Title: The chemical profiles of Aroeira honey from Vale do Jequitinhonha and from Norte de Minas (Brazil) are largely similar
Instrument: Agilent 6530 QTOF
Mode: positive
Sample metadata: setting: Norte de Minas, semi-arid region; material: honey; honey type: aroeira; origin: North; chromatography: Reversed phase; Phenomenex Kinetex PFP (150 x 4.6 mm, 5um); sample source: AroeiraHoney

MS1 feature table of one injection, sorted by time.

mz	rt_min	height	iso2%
150.088	10.82	4.7e3	-
146.057	10.82	1.4e3	-
260.085	10.82	1.4e3	-
353.297	10.82	1.2e3	-
372.169	10.82	1.1e3	-
170.993	10.82	1.1e3	-
308.086	10.83	1.4e3	-
177.125	10.83	2.6e3	-
135.113	10.83	2.5e3	-
163.110	10.83	2.1e3	-
187.107	10.83	1.9e3	-
331.170	10.83	1.1e3	-
111.078	10.84	3.9e3	-
307.082	10.84	2.6e3	-
139.071	10.84	2.6e3	-
163.107	10.84	2.5e3	-
145.071	10.84	1.8e3	-
195.136	10.84	1.4e3	-
105.030	10.84	1.3e3	-
178.125	10.84	1.2e3	-
277.096	10.84	1.1e3	-
209.111	10.85	2.5e3	-
353.149	10.85	1.8e3	-
271.111	10.85	1.7e3	-
515.152	10.85	1.7e3	-
121.097	10.85	1.6e3	-
181.119	10.85	1.4e3	-
141.954	10.85	1.3e3	-
400.209	10.85	1.2e3	-
363.113	10.85	1.1e3	-
405.170	10.86	5.4e3	-
203.051	10.86	4.6e3	-
137.092	10.86	2.7e3	-
145.097	10.86	1.2e3	-
297.127	10.86	1.2e3	-
381.143	10.87	2.4e3	-
547.198	10.87	2.1e3	-
309.121	10.87	1.5e3	-
352.207	10.87	1.5e3	-
409.090	10.87	1.3e3	-
